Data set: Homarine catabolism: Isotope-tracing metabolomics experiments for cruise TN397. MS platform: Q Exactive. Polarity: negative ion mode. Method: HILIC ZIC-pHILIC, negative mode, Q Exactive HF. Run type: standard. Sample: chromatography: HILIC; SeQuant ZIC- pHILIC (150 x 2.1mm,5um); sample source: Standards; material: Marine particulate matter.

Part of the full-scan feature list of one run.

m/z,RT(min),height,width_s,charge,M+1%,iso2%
153.0492,24.25,4.2e4,11,-,-,-
183.0408,24.26,3.8e4,13,-,-,-
111.0554,24.28,4.0e5,43,-,-,-
138.0300,24.28,3.3e5,8,-,-,-
98.0430,24.28,5.5e4,14,-,-,-
131.0454,24.28,4.8e4,5,-,-,-
204.0889,24.28,4.0e4,18,-,-,-
143.0354,24.30,4.7e4,18,-,-,-
198.0518,24.30,4.4e4,14,-,-,-
128.0093,24.31,5.1e4,12,-,-,-
127.0392,24.33,5.1e4,9,-,-,-
127.0140,24.34,1.6e5,57,-,-,-
207.0522,24.34,6.2e4,79,-,-,-
195.0521,24.34,5.4e4,33,-,-,-
206.0683,24.34,5.2e4,14,-,-,-
114.0551,24.34,4.8e4,40,-,-,-
185.0464,24.34,4.3e4,30,-,-,-
174.0305,24.34,4.2e4,6,-,-,-
159.0403,24.34,4.0e4,4,-,-,-
116.0244,24.36,2.1e5,51,-,-,-
89.0134,24.36,1.8e5,31,-,-,-
109.0146,24.36,6.8e4,24,-,-,-
71.0239,24.36,4.6e4,6,-,-,-
186.0781,24.36,4.1e4,4,-,-,-
126.0300,24.37,2.3e5,46,-,-,-
128.0344,24.37,1.8e5,89,-,-,-
80.0131,24.37,7.8e4,18,-,-,-
188.0461,24.37,4.9e4,6,-,-,-
106.0158,24.37,4.7e4,9,-,-,-
87.0189,24.39,2.7e5,106,-,-,-
93.0003,24.39,6.8e4,45,-,-,-
120.9714,24.39,3.9e4,10,-,-,-
146.0544,24.39,3.8e4,7,-,-,-
115.0755,24.43,3.3e5,401,-,-,-
61.0174,24.43,3.0e5,8,-,-,-
103.0139,24.43,6.5e4,23,-,-,-
156.0560,24.43,4.3e4,9,-,-,-
135.9819,24.45,4.3e4,8,-,-,-
75.0188,24.46,5.4e4,24,-,-,-
127.0391,24.46,4.7e4,11,-,-,-
192.0775,24.48,6.1e4,54,-,-,-
98.0430,24.48,5.7e4,32,-,-,-
120.0275,24.48,5.5e4,10,-,-,-
159.0405,24.48,5.4e4,31,-,-,-
82.0162,24.48,4.3e4,4,-,-,-
129.0297,24.49,2.6e5,85,-,-,-
164.0654,24.49,4.2e4,6,-,-,-
115.0027,24.49,3.7e4,12,-,-,-
88.0029,24.51,2.3e5,97,-,-,-
61.0365,24.51,7.2e4,37,-,-,-
172.0511,24.51,5.4e4,26,-,-,-
151.0255,24.51,4.4e4,11,-,-,-
85.0032,24.53,4.6e5,63,-,-,-
101.0346,24.53,2.8e5,103,-,-,-
112.0394,24.53,2.4e5,42,-,-,-
61.0017,24.53,2.2e5,8,-,-,-
135.0192,24.53,2.1e5,66,-,-,-
61.9883,24.53,7.3e4,11,-,-,-
66.0166,24.53,7.0e4,18,-,-,-
84.0208,24.53,6.0e4,55,-,-,-
106.0160,24.53,5.6e4,7,-,-,-
186.0781,24.53,5.3e4,31,-,-,-
144.0196,24.53,4.8e4,18,-,-,-
126.0187,24.54,1.6e5,94,-,-,-
61.0089,24.54,1.0e5,28,-,-,-
118.0037,24.54,5.0e4,30,-,-,-
233.0680,24.54,3.7e4,8,-,-,-
144.0295,24.57,6.3e4,37,-,-,-
114.0299,24.57,6.0e4,38,-,-,-
207.9529,24.57,5.6e4,18,-,-,-
206.0682,24.57,5.3e4,6,-,-,-
153.0493,24.57,4.8e4,5,-,-,-
143.0355,24.57,4.3e4,10,-,-,-
124.0588,24.57,4.1e4,6,-,-,-
124.0143,24.59,1.2e5,50,-,-,-
115.0503,24.59,1.2e5,47,-,-,-
126.0381,24.59,7.7e4,18,-,-,-
208.9497,24.59,7.2e4,29,-,-,-
106.0160,24.60,6.0e4,6,-,-,-
198.0518,24.60,5.1e4,6,-,-,-
143.0705,24.60,4.6e4,23,-,-,-
84.0080,24.62,3.9e5,97,-,-,-
72.0080,24.62,3.9e5,103,-,-,-
140.0345,24.62,7.0e4,13,-,-,-
220.0839,24.62,5.6e4,16,-,-,-
104.0343,24.62,4.9e4,20,-,-,-
157.0248,24.62,4.8e4,19,-,-,-
120.0558,24.63,3.5e5,59,-,-,-
88.0393,24.63,9.1e4,61,-,-,-
219.0886,24.63,8.3e4,11,-,-,-
61.0095,24.63,7.7e4,8,-,-,-
196.0725,24.63,5.7e4,52,-,-,-
126.0664,24.63,4.6e4,21,-,-,-
174.0305,24.63,3.9e4,9,-,-,-
165.0493,24.63,3.7e4,13,-,-,-
166.0252,24.65,6.5e4,55,-,-,-
106.0161,24.65,6.2e4,16,-,-,-
132.0293,24.65,5.2e4,43,-,-,-
153.0411,24.66,5.7e4,20,-,-,-
223.0836,24.66,5.3e4,54,-,-,-
188.0461,24.66,3.8e4,12,-,-,-
73.0284,24.69,2.5e5,68,-,-,-
89.0233,24.69,1.8e5,120,-,-,-
61.9982,24.69,1.2e5,32,-,-,-
184.0723,24.69,5.3e4,15,-,-,-
85.0396,24.71,2.1e5,94,-,-,-
143.0454,24.71,1.4e5,53,-,-,-
151.0142,24.71,5.6e4,50,-,-,-
174.9406,24.71,4.8e4,10,-,-,-
130.0501,24.71,4.2e4,14,-,-,-
87.0077,24.73,4.3e5,53,-,-,-
61.0012,24.73,3.5e5,6,-,-,-
110.0238,24.73,3.3e5,94,-,-,-
102.0186,24.73,2.0e5,94,-,-,-
100.0030,24.74,3.5e5,63,-,-,-
119.0605,24.74,5.3e4,6,-,-,-
126.0551,24.74,5.0e4,16,-,-,-
206.0680,24.74,4.4e4,6,-,-,-
127.0391,24.74,4.2e4,6,-,-,-
164.0653,24.74,4.0e4,21,-,-,-
169.0613,24.76,5.8e4,13,-,-,-
219.0885,24.76,5.1e4,14,-,-,-
263.9121,24.76,5.0e4,6,-,-,-
114.0299,24.77,5.1e4,18,-,-,-
108.0081,24.77,3.9e4,7,-,-,-
112.0030,24.79,1.8e5,63,-,-,-
192.0411,24.79,5.5e4,14,-,-,-
147.0555,24.79,5.0e4,13,-,-,-
206.0570,24.79,4.3e4,9,-,-,-
87.0076,24.82,4.3e5,4,-,-,-
91.0390,24.82,7.4e4,55,-,-,-
61.0272,24.82,6.5e4,6,-,-,-
142.0402,24.82,4.9e4,12,-,-,-
153.0493,24.83,5.0e4,10,-,-,-
165.0663,24.83,3.8e4,10,-,-,-
84.0444,24.85,4.5e4,11,-,-,-
138.9134,24.86,3.8e4,8,-,-,-
100.9982,24.88,5.2e4,57,-,-,-
158.0463,24.88,3.7e4,5,-,-,-
140.0345,24.91,5.4e4,6,-,-,-
169.0249,24.93,4.4e4,6,-,-,-
